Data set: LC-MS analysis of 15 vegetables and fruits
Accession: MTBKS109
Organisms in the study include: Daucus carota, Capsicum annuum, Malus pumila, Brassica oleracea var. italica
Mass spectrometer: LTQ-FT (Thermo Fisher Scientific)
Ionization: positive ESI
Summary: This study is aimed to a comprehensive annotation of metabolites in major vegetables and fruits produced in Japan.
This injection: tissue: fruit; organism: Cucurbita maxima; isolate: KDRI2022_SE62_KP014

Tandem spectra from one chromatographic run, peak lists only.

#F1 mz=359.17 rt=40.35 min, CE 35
<m_z>179.05 197.08</m_z>
<ab>6 100</ab>

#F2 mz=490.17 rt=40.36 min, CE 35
<m_z>183.16 188.17 199.25 203.12 227.47 262.12 263.24 267.14 286.04 313.34 315.61 316.98 327.29 328.04 329.05 352.26 357.20 359.36 365.24 369.74 387.06 393.02 400.93 405.39 406.03 413.29 419.18 427.15 429.16 430.80 434.52 438.65 455.22 463.35 472.88 473.52</m_z>
<ab>10 9 9 3 6 6 7 8 4 8 3 11 4 44 100 4 10 6 8 4 5 4 19 3 5 9 8 17 8 6 7 5 13 6 20 4</ab>

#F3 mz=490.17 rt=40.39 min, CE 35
<m_z>146.94 188.00 205.17 262.03 327.96 472.14 481.28</m_z>
<ab>11 4 5 7 100 20 5</ab>

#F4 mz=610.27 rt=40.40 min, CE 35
<m_z>250.91 268.95 413.07 430.50 575.13 592.35 593.06</m_z>
<ab>3 7 6 6 100 9 4</ab>

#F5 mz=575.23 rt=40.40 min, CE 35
<m_z>173.05 174.07 176.97 186.96 190.99 204.99 206.04 209.00 214.99 216.02 232.97 234.02 250.87 251.93 269.07 270.16 359.13 360.15 377.05 395.15 396.25 397.40 413.14 414.20 558.18</m_z>
<ab>5 4 3 8 5 18 5 8 16 7 27 13 28 12 6 4 4 3 6 12 4 3 100 62 3</ab>

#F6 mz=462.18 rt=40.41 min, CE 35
<m_z>146.97 159.02 173.09 189.11 201.11 207.10 219.12 237.09 293.15 311.05 323.06 341.08</m_z>
<ab>4 9 4 4 6 69 31 100 4 23 5 11</ab>

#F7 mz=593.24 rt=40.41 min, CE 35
<m_z>215.90 224.32 247.04 255.21 268.85 309.39 310.21 327.06 352.95 359.32 369.55 376.38 377.78 389.30 394.86 419.06 431.09 451.15 454.41 489.87 492.39 520.49 533.14 544.29 551.13 552.48 569.20 573.09 574.99 576.20</m_z>
<ab>31 17 12 26 6 63 100 17 18 17 62 25 26 23 22 25 28 17 39 83 7 26 10 50 10 73 13 6 78 34</ab>

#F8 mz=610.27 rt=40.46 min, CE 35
<m_z>232.99 268.94 413.14 556.95 575.07 592.25</m_z>
<ab>3 4 12 4 100 6</ab>

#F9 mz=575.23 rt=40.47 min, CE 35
<m_z>173.03 177.06 186.95 188.97 190.28 191.09 205.02 205.96 209.12 215.04 216.10 233.01 234.08 251.09 252.00 255.26 268.92 341.05 359.14 360.29 376.99 378.23 395.18 396.31 413.12 414.15 558.28</m_z>
<ab>7 5 9 4 3 7 14 5 6 22 9 42 13 20 7 5 7 4 4 4 9 12 16 10 100 69 5</ab>

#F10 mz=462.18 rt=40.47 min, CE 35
<m_z>146.92 157.05 159.04 173.11 191.05 201.03 207.01 219.00 237.01 292.96 311.12 323.04 329.12 331.12 340.90 444.10</m_z>
<ab>5 4 9 8 3 6 73 50 100 3 25 9 3 15 14 4</ab>

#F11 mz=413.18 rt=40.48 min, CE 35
<m_z>124.76 142.90 144.95 162.92 173.02 177.07 186.98 189.16 191.07 205.09 208.96 215.05 217.25 223.01 233.00 251.00 258.98 260.17 263.00 264.09 269.23 278.01 295.03 295.94 301.13 311.37 322.61 325.10 331.66 344.25 349.10 359.29 377.11 395.26 396.15 404.66</m_z>
<ab>6 11 32 9 20 15 31 9 28 64 25 52 10 7 100 93 10 15 17 11 7 5 11 21 9 7 7 6 5 6 8 14 20 92 7 8</ab>

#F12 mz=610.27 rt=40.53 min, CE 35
<m_z>413.16 430.34 431.04 574.63 575.26 592.45</m_z>
<ab>5 5 4 25 100 5</ab>

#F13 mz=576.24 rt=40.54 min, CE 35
<m_z>163.01 173.05 186.99 187.94 190.98 205.02 206.09 209.07 210.11 214.96 216.04 233.01 233.98 250.92 251.93 255.02 268.98 270.03 377.04 378.16 395.11 396.22 413.10 414.21 557.25 558.20</m_z>
<ab>3 8 10 4 4 17 5 11 6 11 7 35 20 20 9 5 8 5 7 5 15 10 100 99 4 11</ab>

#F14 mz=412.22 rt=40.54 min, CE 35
<m_z>126.97 144.81 162.82 209.01 214.96 216.80 227.13 233.07 240.86 245.15 258.92 262.95 276.84 279.98 294.91 394.02 394.85</m_z>
<ab>4 4 9 3 8 7 3 12 9 7 45 43 17 4 100 4 11</ab>

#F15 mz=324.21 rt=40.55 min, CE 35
<m_z>268.11</m_z>
<ab>100</ab>

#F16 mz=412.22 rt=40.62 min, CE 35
<m_z>126.93 144.91 162.85 196.93 215.03 216.86 222.94 227.10 233.03 240.86 245.05 258.89 262.97 277.02 279.85 294.96 394.46</m_z>
<ab>4 6 10 3 8 10 4 4 14 8 8 45 51 15 4 100 8</ab>

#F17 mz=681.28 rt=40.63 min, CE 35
<m_z>259.05 301.05 319.15 337.02 631.15 645.27 649.15 663.19</m_z>
<ab>4 11 19 18 8 39 6 100</ab>

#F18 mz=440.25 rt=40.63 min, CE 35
<m_z>138.99 150.93 162.66 177.83 188.91 214.91 216.73 228.65 233.29 258.25 258.98 262.96 265.05 272.35 276.22 279.53 294.80 308.22 311.16 319.07 332.03 342.36 350.84 362.35 363.87 379.98 395.20 396.14 397.38 408.07 410.48 419.96 422.26 423.30 430.55</m_z>
<ab>8 6 12 9 31 10 11 5 7 23 53 10 5 13 23 69 25 72 100 16 9 36 12 13 39 22 25 22 32 11 46 28 61 35 60</ab>

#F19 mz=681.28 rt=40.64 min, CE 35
<m_z>301.09 302.16 319.11 320.19 337.02 338.04 632.15 645.38 646.28 650.21 663.34 664.25</m_z>
<ab>11 7 19 13 12 7 9 7 47 4 8 100</ab>

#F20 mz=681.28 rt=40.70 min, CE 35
<m_z>259.15 301.11 319.06 337.03 630.98 645.10 649.32 663.28</m_z>
<ab>3 10 18 24 9 37 3 100</ab>

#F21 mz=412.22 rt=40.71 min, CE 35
<m_z>126.89 145.00 162.87 196.97 215.06 217.02 227.07 233.01 241.02 245.01 258.87 263.05 276.91 294.87 394.67</m_z>
<ab>3 4 9 4 7 7 5 13 6 8 43 47 13 100 9</ab>

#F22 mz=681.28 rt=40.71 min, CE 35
<m_z>301.09 302.06 319.09 320.19 337.05 338.03 632.09 645.62 646.28 663.34 664.34</m_z>
<ab>9 5 13 6 15 10 11 9 33 26 100</ab>

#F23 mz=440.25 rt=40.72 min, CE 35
<m_z>140.77 162.60 177.96 198.99 226.19 226.89 232.83 237.31 240.92 259.17 263.05 278.02 278.85 283.17 295.00 301.13 307.81 309.21 311.08 318.12 320.03 323.36 346.50 350.93 359.04 369.06 377.45 381.10 384.03 396.35 399.02 409.98 422.29 422.91 424.39 430.70</m_z>
<ab>14 4 30 5 21 15 14 7 6 9 8 10 7 31 100 23 11 33 51 24 17 12 7 11 11 18 35 7 26 18 7 6 98 25 22 20</ab>

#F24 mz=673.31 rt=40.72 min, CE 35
<m_z>205.09 263.92 285.15 303.14 307.04 338.89 466.49 475.12 493.21 498.14 510.98 543.09 547.35 571.33 575.29 591.79 597.44 613.47 618.98 636.82 637.63 640.57 643.05 655.12 655.86 658.15 659.77 661.20</m_z>
<ab>3 7 9 3 11 6 15 6 13 4 3 20 7 3 12 12 8 9 5 45 5 14 10 100 5 15 16 8</ab>

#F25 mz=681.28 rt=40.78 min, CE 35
<m_z>259.15 301.15 319.14 337.04 631.11 645.13 649.09 663.19</m_z>
<ab>5 11 24 17 8 35 5 100</ab>

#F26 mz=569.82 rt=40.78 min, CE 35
<m_z>176.98 243.01 260.03 261.08 344.78 373.11 374.19 375.18 389.19 391.22 426.24 444.38 445.23 472.13 488.18 492.33 494.94 503.69 504.53 518.36 519.37 520.26 522.97 531.87 551.78 552.43 560.55</m_z>
<ab>11 21 100 7 4 67 12 5 3 5 3 32 5 5 4 6 4 9 5 5 55 28 17 18 41 27 88</ab>

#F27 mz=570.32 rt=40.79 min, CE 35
<m_z>176.99 243.08 260.06 261.12 262.01 373.16 374.23 375.29 391.23 426.30 444.26 445.27 467.52 471.20 472.25 481.40 492.17 494.95 495.78 503.82 514.23 517.95 519.35 520.23 521.30 522.66 523.53 531.99 532.83 543.27 551.71 552.36 552.99 560.35 560.99</m_z>
<ab>11 20 100 10 4 61 13 5 4 4 33 9 5 6 4 3 6 5 3 12 5 10 61 30 9 10 10 23 4 5 17 13 10 54 64</ab>

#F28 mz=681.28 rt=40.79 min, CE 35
<m_z>259.24 301.22 319.15 320.18 337.03 338.12 520.22 631.99 646.22 650.16 664.21</m_z>
<ab>3 8 10 10 15 12 4 11 38 5 100</ab>

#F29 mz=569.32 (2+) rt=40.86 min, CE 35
<m_z>176.95 243.05 260.02 260.94 373.10 444.22 495.60 503.67 517.93 519.36 520.20 522.85 531.88 551.75 552.52 560.42 602.23 618.48 619.32 620.35 747.21 765.34 766.45 878.42 879.45 961.43 962.53</m_z>
<ab>4 9 44 4 29 15 4 4 6 29 14 9 9 22 5 27 8 34 28 5 4 70 16 100 27 29 6</ab>

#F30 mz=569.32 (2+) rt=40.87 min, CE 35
<m_z>177.03 243.09 260.02 261.10 373.10 374.22 444.29 492.02 495.03 503.79 517.86 519.33 520.22 521.13 523.08 531.94 552.06 560.53 591.19 602.35 618.44 619.33 620.21 688.29 747.35 765.41 766.37 878.43 879.43 880.61 934.34 944.35 961.41 962.51</m_z>
<ab>7 10 50 3 32 6 22 4 4 5 3 26 15 4 11 14 24 47 5 3 28 28 9 3 5 76 21 100 37 3 10 3 29 16</ab>

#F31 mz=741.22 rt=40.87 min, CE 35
<m_z>287.02 433.11 449.00 579.10 594.89 678.84</m_z>
<ab>100 15 15 4 40 9</ab>

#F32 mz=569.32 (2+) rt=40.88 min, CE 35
<m_z>177.02 243.05 260.04 261.12 373.13 374.12 444.27 445.26 492.11 503.67 504.55 518.05 519.32 520.26 521.31 523.03 531.98 551.73 552.46 560.57 561.41 602.20 618.50 619.30 620.35 747.27 765.39 766.45 767.44 878.42 879.47 880.56 934.35 961.41 962.36 963.51</m_z>
<ab>6 7 51 7 37 7 16 4 4 4 4 4 27 14 4 9 14 10 11 57 10 4 34 28 11 5 80 27 5 100 45 9 6 29 15 5</ab>

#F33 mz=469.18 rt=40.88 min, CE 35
<m_z>307.10 325.20 407.26 433.19 451.03</m_z>
<ab>5 4 5 11 100</ab>

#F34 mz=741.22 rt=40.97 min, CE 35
<m_z>286.97 288.06 289.10 294.19 330.09 398.05 416.14 418.28 433.11 434.16 435.16 449.15 449.99 451.17 473.17 542.11 543.09 578.19 579.06 581.09 594.79 596.07 597.04 621.27 638.06 724.30 725.22</m_z>
<ab>100 60 39 3 3 4 3 4 24 24 9 11 10 4 3 3 5 9 7 3 11 26 32 5 7 9 16</ab>

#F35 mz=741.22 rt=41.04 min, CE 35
<m_z>287.01 288.19 352.94 397.10 415.06 433.09 434.05 449.05 475.13 559.00 577.04 578.28 579.09 595.01 596.16 678.55 707.70 723.11</m_z>
<ab>100 11 3 6 4 28 4 14 5 3 5 3 6 40 9 7 4 3</ab>

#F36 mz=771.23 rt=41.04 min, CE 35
<m_z>302.07 317.07 359.12 445.19 463.04 479.07 608.94 624.93</m_z>
<ab>3 100 4 4 23 17 5 31</ab>

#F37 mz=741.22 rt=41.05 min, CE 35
<m_z>287.13 288.07 289.11 323.37 354.06 398.21 416.15 419.58 432.37 433.13 434.02 435.04 449.01 449.99 450.72 473.17 475.07 483.22 577.07 578.35 579.23 594.98 596.02 597.04 614.41 622.15 657.62 681.73 690.68 693.16 699.45 706.66 707.52 717.71 725.30</m_z>
<ab>100 70 49 4 5 4 15 4 3 14 12 23 6 11 11 3 6 4 5 5 6 10 33 41 4 6 4 8 9 5 4 8 7 7 10</ab>

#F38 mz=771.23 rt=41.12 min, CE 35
<m_z>317.07 463.04 478.96 608.92 624.94</m_z>
<ab>100 24 14 4 29</ab>

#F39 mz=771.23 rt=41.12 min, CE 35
<m_z>302.12 317.07 463.02 478.95 608.90 624.95</m_z>
<ab>3 100 22 15 5 36</ab>

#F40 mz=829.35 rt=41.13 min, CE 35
<m_z>614.37 635.21 640.32 658.17 667.23 672.12 779.23 793.35 797.31 811.23</m_z>
<ab>12 8 17 4 5 60 6 3 100 4</ab>
